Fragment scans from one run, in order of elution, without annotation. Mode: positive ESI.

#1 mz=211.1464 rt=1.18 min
84.960 100 | 87.102 14 | 98.060 20 | 99.948 9 | 110.951 11 | 121.954 10 | 123.010 8 | 125.986 20 | 131.927 7 | 152.959 15 | 154.127 7 | 154.941 10 | 158.965 11 | 182.082 9 | 182.927 8 | 183.151 10 | 186.053 11 | 194.919 7

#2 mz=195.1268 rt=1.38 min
84.959 7 | 100.969 8 | 105.044 7 | 107.048 37 | 113.015 8 | 115.008 8 | 124.995 9 | 126.029 7 | 135.044 100 | 135.074 8 | 140.933 7 | 141.139 7 | 160.113 8 | 167.032 12 | 168.038 13 | 168.921 8 | 186.935 12 | 193.144 8

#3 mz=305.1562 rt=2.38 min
84.081 11 | 97.077 10 | 97.096 9 | 116.090 9 | 130.997 10 | 140.913 8 | 157.003 9 | 166.098 10 | 168.980 9 | 176.900 14 | 190.964 10 | 197.135 11 | 199.057 11 | 216.009 11 | 256.910 8 | 278.041 8 | 286.925 13 | 305.159 100

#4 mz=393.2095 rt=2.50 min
78.035 14 | 90.979 11 | 129.103 11 | 146.055 9 | 149.026 10 | 165.021 11 | 167.037 9 | 169.096 9 | 208.138 11 | 226.941 9 | 237.101 9 | 258.925 15 | 261.099 9 | 278.950 9 | 284.882 9 | 327.161 9 | 374.924 15 | 393.207 100

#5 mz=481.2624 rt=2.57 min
104.030 7 | 164.926 8 | 186.914 8 | 223.891 8 | 278.090 9 | 280.811 8 | 288.989 9 | 291.123 9 | 295.168 8 | 334.942 10 | 338.077 10 | 408.326 8 | 410.880 8 | 413.992 8 | 441.128 7 | 441.290 10 | 454.292 9 | 481.261 100

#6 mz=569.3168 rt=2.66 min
83.085 13 | 123.082 13 | 181.024 9 | 196.873 10 | 226.948 10 | 277.004 12 | 286.844 11 | 291.918 10 | 294.880 13 | 296.203 9 | 355.210 12 | 390.890 9 | 426.078 9 | 451.813 10 | 458.974 12 | 485.288 12 | 523.874 9 | 569.318 100

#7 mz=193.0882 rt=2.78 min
81.073 7 | 81.943 7 | 91.057 8 | 95.089 9 | 98.978 6 | 105.068 8 | 107.048 21 | 108.052 9 | 108.903 5 | 123.969 11 | 129.021 9 | 134.063 6 | 135.045 100 | 144.060 12 | 162.077 7 | 165.102 6 | 166.866 7 | 180.911 7

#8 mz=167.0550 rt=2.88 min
80.946 5 | 84.082 6 | 84.960 100 | 85.963 7 | 102.969 7 | 103.056 5 | 109.993 5 | 120.082 11 | 121.075 6 | 122.065 5 | 133.015 7 | 133.063 5 | 139.120 6 | 142.982 6 | 148.025 5 | 150.048 5 | 151.026 11 | 151.962 6

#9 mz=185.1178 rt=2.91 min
78.046 10 | 84.960 100 | 89.939 16 | 96.929 11 | 97.969 28 | 98.973 10 | 98.989 12 | 113.964 30 | 114.952 10 | 117.061 12 | 118.943 25 | 119.960 10 | 130.967 11 | 134.927 16 | 134.946 14 | 141.955 13 | 171.908 10 | 176.983 11

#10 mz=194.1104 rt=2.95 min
92.056 4 | 98.988 6 | 107.033 9 | 107.050 60 | 127.086 6 | 132.905 12 | 135.044 100 | 136.049 4 | 143.003 6 | 161.959 9 | 162.077 4 | 180.012 5 | 181.037 7 | 182.955 8

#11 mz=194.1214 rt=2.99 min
84.957 5 | 96.934 7 | 98.989 7 | 105.069 5 | 107.049 66 | 108.051 9 | 112.950 5 | 115.053 6 | 133.016 5 | 135.043 100 | 136.045 16 | 139.084 10 | 149.010 6 | 150.055 7 | 152.950 6 | 168.936 7 | 181.915 6 | 190.975 6

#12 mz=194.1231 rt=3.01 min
77.038 18 | 84.958 13 | 95.049 8 | 107.049 55 | 108.054 19 | 135.044 100 | 140.086 8 | 146.049 10 | 149.108 9 | 155.079 6 | 176.107 6 | 188.926 5

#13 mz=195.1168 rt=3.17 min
77.039 6 | 84.960 4 | 98.985 5 | 107.051 31 | 108.054 5 | 112.926 5 | 124.057 5 | 131.950 4 | 135.044 100 | 136.046 8 | 154.076 7 | 169.134 5 | 174.991 5 | 177.899 5 | 180.948 3 | 186.972 6

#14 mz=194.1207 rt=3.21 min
84.962 7 | 88.125 8 | 90.978 9 | 92.059 7 | 98.988 16 | 107.049 84 | 116.940 5 | 128.984 8 | 134.940 6 | 135.044 100 | 136.048 8 | 141.974 15 | 143.008 9 | 174.005 9 | 175.909 5

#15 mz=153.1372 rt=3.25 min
90.901 5 | 93.049 15 | 98.050 10 | 116.991 13 | 134.945 9 | 136.975 11 | 144.044 11 | 153.139 100

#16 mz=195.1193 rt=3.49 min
77.037 6 | 84.960 11 | 90.951 8 | 91.055 6 | 92.900 6 | 98.059 6 | 105.069 7 | 107.049 95 | 108.054 10 | 121.969 6 | 133.099 7 | 134.922 6 | 135.044 100 | 136.080 8 | 143.987 8 | 150.051 6 | 151.997 6 | 176.896 7

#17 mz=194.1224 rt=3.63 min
84.965 7 | 93.058 11 | 98.064 6 | 107.048 63 | 110.979 5 | 114.055 9 | 116.968 9 | 118.942 9 | 135.045 100 | 136.048 7 | 147.985 5 | 152.113 8 | 176.943 7 | 194.119 10

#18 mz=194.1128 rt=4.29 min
84.957 4 | 91.052 10 | 98.062 4 | 107.048 39 | 109.066 6 | 115.007 4 | 118.047 5 | 130.933 5 | 131.078 5 | 135.043 100 | 136.047 8 | 136.937 4 | 140.953 4 | 147.030 5 | 170.915 5 | 176.879 4 | 178.139 4 | 192.122 4

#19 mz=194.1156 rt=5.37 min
95.048 5 | 97.009 6 | 98.061 5 | 107.007 5 | 107.048 42 | 135.045 100 | 136.046 32 | 144.929 4 | 164.062 6 | 178.140 8 | 194.118 8

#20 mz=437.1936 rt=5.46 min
107.965 7 | 110.072 6 | 128.946 5 | 188.914 14 | 190.041 6 | 192.940 6 | 208.978 5 | 285.052 6 | 302.890 6 | 314.994 8 | 340.952 5 | 344.887 5 | 354.340 7 | 359.040 6 | 359.940 5 | 408.802 9 | 427.928 7 | 437.190 100

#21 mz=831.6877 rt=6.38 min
158.965 11 | 183.989 7 | 184.074 100 | 185.078 7 | 200.953 7 | 216.918 4 | 310.939 4 | 311.144 5 | 336.927 9 | 352.925 17 | 488.889 6 | 521.173 4 | 532.812 5 | 556.872 11 | 591.505 6 | 632.873 5 | 720.040 5 | 772.806 4

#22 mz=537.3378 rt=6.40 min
83.084 6 | 119.083 5 | 127.037 5 | 128.950 4 | 142.061 5 | 166.977 4 | 194.939 5 | 200.102 4 | 200.958 26 | 229.052 4 | 261.132 5 | 266.902 5 | 274.957 5 | 310.876 4 | 338.155 5 | 472.098 5 | 478.006 4 | 537.344 100

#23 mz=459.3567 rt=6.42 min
90.977 7 | 107.050 9 | 128.951 13 | 159.000 5 | 164.935 5 | 183.906 8 | 184.884 13 | 185.894 8 | 191.987 5 | 206.043 6 | 254.169 7 | 270.243 8 | 283.258 7 | 364.160 5 | 368.351 6 | 389.183 6 | 439.230 6 | 459.355 100

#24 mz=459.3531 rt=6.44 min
124.086 7 | 158.959 6 | 190.923 7 | 198.964 5 | 219.006 7 | 229.086 8 | 236.175 7 | 252.878 13 | 320.868 5 | 347.032 5 | 347.212 5 | 367.053 6 | 403.796 7 | 459.354 100

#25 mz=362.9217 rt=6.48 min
89.058 11 | 90.978 100 | 105.016 8 | 155.065 10 | 158.966 23 | 161.093 8 | 200.949 17 | 237.111 7 | 245.081 9 | 280.133 7 | 299.262 9 | 301.178 6 | 304.232 8 | 361.238 8

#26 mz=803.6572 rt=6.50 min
104.110 8 | 128.955 7 | 184.073 100 | 185.075 9 | 200.950 13 | 226.952 10 | 264.267 6 | 264.929 13 | 268.964 5 | 285.341 6 | 362.917 6 | 367.856 5 | 372.890 6 | 414.782 9 | 416.806 5 | 417.236 6 | 430.908 5 | 760.829 9

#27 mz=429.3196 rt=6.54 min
90.978 43 | 133.064 2 | 136.085 3 | 137.132 3 | 158.962 23 | 218.079 4 | 226.947 14 | 244.962 3 | 259.246 3 | 287.113 3 | 301.151 3 | 324.332 7 | 368.975 2 | 371.285 2 | 373.227 3 | 389.265 3 | 397.265 3 | 429.318 100

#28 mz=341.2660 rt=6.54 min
79.056 8 | 88.075 7 | 93.070 9 | 95.084 8 | 112.119 5 | 134.104 6 | 137.095 4 | 150.137 4 | 168.175 8 | 202.901 4 | 282.197 5 | 301.172 7 | 339.346 4 | 341.268 100

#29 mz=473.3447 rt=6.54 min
82.947 2 | 98.056 5 | 135.005 3 | 167.998 3 | 200.950 18 | 209.838 5 | 214.930 4 | 229.124 3 | 286.043 3 | 295.198 4 | 410.294 3 | 424.122 3 | 425.171 3 | 429.249 5 | 459.226 3 | 470.278 3 | 471.330 3 | 473.344 100

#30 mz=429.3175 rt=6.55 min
81.030 2 | 90.976 37 | 114.065 3 | 158.964 22 | 168.071 2 | 185.159 2 | 185.895 2 | 226.947 2 | 240.920 4 | 311.289 2 | 323.960 3 | 325.328 2 | 334.243 2 | 340.317 4 | 363.104 2 | 427.309 7 | 427.442 3 | 429.318 100

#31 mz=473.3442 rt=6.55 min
88.075 4 | 90.976 4 | 123.114 3 | 184.892 8 | 200.956 17 | 204.149 5 | 220.989 4 | 227.198 4 | 241.128 2 | 243.015 4 | 349.166 3 | 396.301 3 | 411.095 3 | 411.138 2 | 458.290 4 | 471.247 3 | 471.330 4 | 473.344 100

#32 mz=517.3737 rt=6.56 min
80.058 9 | 107.969 7 | 128.952 24 | 150.060 7 | 174.034 9 | 184.890 15 | 186.909 6 | 196.925 8 | 235.957 7 | 242.852 4 | 303.134 7 | 346.240 8 | 350.189 6 | 453.178 9 | 504.805 6 | 515.344 7 | 517.371 100

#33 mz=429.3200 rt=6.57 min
90.976 39 | 111.043 2 | 158.965 18 | 160.971 2 | 167.137 2 | 184.898 3 | 204.151 3 | 226.952 21 | 274.910 2 | 291.077 3 | 309.281 2 | 324.316 2 | 371.279 2 | 382.340 3 | 389.306 2 | 413.238 2 | 427.306 4 | 429.320 100

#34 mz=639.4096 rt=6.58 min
90.978 49 | 132.990 43 | 158.963 100 | 181.129 53 | 200.962 49 | 203.034 39 | 226.951 72 | 235.061 57 | 241.107 45 | 242.945 60 | 264.263 40 | 312.288 40 | 358.150 47 | 369.142 42 | 378.906 39 | 437.215 44 | 578.501 46 | 637.338 40

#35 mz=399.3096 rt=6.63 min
91.054 54 | 93.070 51 | 128.954 100 | 159.079 56 | 171.060 63 | 184.075 56 | 184.134 96 | 186.963 65 | 221.012 66 | 231.091 49 | 259.152 47 | 286.220 46 | 287.128 35 | 334.285 49 | 396.277 41 | 397.292 41 | 397.325 34

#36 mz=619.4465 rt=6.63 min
184.886 16 | 191.959 14 | 204.985 15 | 247.939 13 | 247.992 14 | 311.946 23 | 393.976 50 | 413.984 13 | 415.979 20 | 455.997 34 | 457.981 12 | 475.982 20 | 477.987 38 | 520.003 11 | 540.006 100 | 541.017 22 | 558.020 48 | 619.441 47

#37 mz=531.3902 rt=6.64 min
81.073 5 | 90.976 12 | 106.964 5 | 178.020 5 | 184.894 6 | 210.933 7 | 248.166 4 | 252.876 7 | 256.264 4 | 307.270 5 | 310.926 5 | 329.208 5 | 363.163 5 | 397.147 9 | 415.265 8 | 515.167 5 | 529.180 7 | 531.391 100

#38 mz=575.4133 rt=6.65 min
128.950 8 | 132.984 5 | 158.962 7 | 166.090 5 | 171.002 5 | 174.953 10 | 184.072 8 | 184.890 8 | 191.147 7 | 224.231 6 | 241.072 6 | 244.972 8 | 258.912 10 | 316.913 5 | 468.123 5 | 541.344 8 | 573.374 6 | 575.412 100

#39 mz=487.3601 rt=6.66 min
200.204 5 | 203.072 2 | 227.956 2 | 228.232 16 | 229.236 4 | 244.233 2 | 246.247 3 | 255.229 3 | 256.252 2 | 257.269 2 | 283.263 15 | 284.265 6 | 284.812 2 | 311.299 4 | 484.473 9 | 485.341 3 | 485.477 4 | 487.360 100

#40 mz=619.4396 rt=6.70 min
131.960 5 | 247.993 5 | 264.274 6 | 290.001 8 | 347.192 6 | 351.970 8 | 391.974 7 | 393.964 16 | 415.969 8 | 455.988 17 | 457.986 6 | 475.989 17 | 477.988 27 | 540.001 41 | 541.007 10 | 558.018 30 | 559.025 6 | 619.441 100

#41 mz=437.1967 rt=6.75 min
184.889 80 | 185.886 7 | 186.890 6 | 239.140 9 | 252.882 8 | 307.158 6 | 347.288 6 | 371.150 8 | 376.239 7 | 376.282 8 | 389.234 6 | 392.268 6 | 397.163 6 | 402.324 5 | 435.191 6 | 435.301 13 | 437.195 100

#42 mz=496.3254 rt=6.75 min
89.060 6 | 90.976 60 | 141.128 7 | 158.966 76 | 171.001 7 | 176.981 6 | 212.243 13 | 221.186 7 | 226.878 11 | 226.953 100 | 227.956 7 | 240.270 10 | 269.246 9 | 283.257 11 | 299.741 8 | 492.393 8 | 493.225 11 | 496.329 66

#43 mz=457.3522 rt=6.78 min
93.976 9 | 179.125 5 | 184.887 50 | 185.884 5 | 186.895 6 | 223.167 5 | 232.000 5 | 250.173 8 | 252.880 23 | 255.060 8 | 279.156 7 | 283.264 8 | 285.272 7 | 319.063 6 | 439.091 8 | 454.504 6 | 455.330 9 | 457.348 100

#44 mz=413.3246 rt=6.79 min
135.080 6 | 158.962 12 | 188.206 11 | 193.992 12 | 196.102 10 | 292.283 9 | 313.208 9 | 324.263 8 | 331.212 6 | 355.139 4 | 361.139 8 | 395.259 10 | 397.162 6 | 397.284 9 | 411.259 5 | 413.325 100

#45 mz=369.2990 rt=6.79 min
99.080 10 | 128.957 8 | 135.116 10 | 163.911 8 | 182.086 10 | 184.891 36 | 185.893 5 | 197.066 14 | 235.126 10 | 252.877 8 | 265.017 8 | 266.994 6 | 285.022 5 | 302.994 6 | 340.124 6 | 340.317 9 | 365.236 6 | 369.295 100

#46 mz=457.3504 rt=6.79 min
120.984 4 | 162.913 4 | 184.892 30 | 185.891 18 | 202.893 9 | 220.086 6 | 240.227 6 | 252.873 5 | 279.304 7 | 301.180 8 | 355.060 9 | 386.347 5 | 408.063 5 | 454.312 9 | 454.361 7 | 454.794 7 | 455.333 6 | 457.351 100

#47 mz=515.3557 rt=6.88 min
102.091 17 | 128.955 6 | 129.923 8 | 184.886 14 | 228.230 24 | 256.263 100 | 257.264 17 | 274.273 11 | 275.279 7 | 283.263 80 | 284.271 45 | 311.308 11 | 445.283 6 | 490.551 10 | 512.501 55 | 513.396 11 | 513.513 41 | 515.358 55

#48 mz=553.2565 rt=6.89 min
128.956 3 | 184.885 4 | 184.978 3 | 283.191 3 | 350.112 3 | 395.180 3 | 405.163 3 | 411.145 3 | 419.186 8 | 420.200 4 | 432.314 3 | 486.228 3 | 505.456 3 | 550.626 11 | 551.267 3 | 551.351 3 | 551.629 11 | 553.256 100

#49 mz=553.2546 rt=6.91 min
90.984 3 | 215.004 3 | 216.922 2 | 226.961 5 | 283.259 3 | 284.816 3 | 298.345 4 | 321.250 3 | 383.205 3 | 415.257 3 | 419.189 7 | 458.976 2 | 535.196 2 | 550.625 7 | 551.334 3 | 551.368 4 | 551.631 15 | 553.257 100

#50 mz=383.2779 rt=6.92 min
123.043 8 | 154.149 5 | 184.886 7 | 238.862 6 | 296.106 7 | 302.135 5 | 309.173 8 | 310.299 5 | 315.192 5 | 327.176 4 | 337.236 5 | 381.195 6 | 383.274 100

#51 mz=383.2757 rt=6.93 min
79.053 10 | 80.950 8 | 90.978 9 | 107.968 6 | 123.044 9 | 128.949 9 | 184.887 17 | 196.106 9 | 208.977 8 | 222.145 7 | 284.800 6 | 296.292 8 | 341.228 8 | 345.096 8 | 365.095 5 | 383.280 100

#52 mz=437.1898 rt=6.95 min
81.068 7 | 107.966 5 | 137.094 5 | 146.896 5 | 161.132 5 | 184.887 44 | 231.205 5 | 238.073 7 | 252.878 20 | 303.123 9 | 358.164 8 | 371.162 10 | 372.245 5 | 385.305 5 | 419.200 5 | 435.263 5 | 435.325 5 | 437.195 100

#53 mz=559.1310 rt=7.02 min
80.945 2 | 90.975 5 | 128.953 5 | 158.965 2 | 200.956 4 | 216.934 3 | 225.055 2 | 226.951 4 | 283.264 5 | 284.266 6 | 288.152 3 | 311.295 16 | 312.300 5 | 357.152 4 | 358.154 2 | 557.334 2 | 557.464 2 | 559.131 100

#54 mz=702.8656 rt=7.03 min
80.950 4 | 90.979 17 | 158.965 31 | 174.951 4 | 184.073 45 | 200.950 4 | 226.951 100 | 227.953 5 | 294.863 4 | 294.946 6 | 362.930 12 | 369.213 4 | 387.735 4 | 430.922 8 | 559.123 5 | 560.128 5 | 561.132 4 | 692.838 6

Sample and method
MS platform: maXis
Run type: blank
Method: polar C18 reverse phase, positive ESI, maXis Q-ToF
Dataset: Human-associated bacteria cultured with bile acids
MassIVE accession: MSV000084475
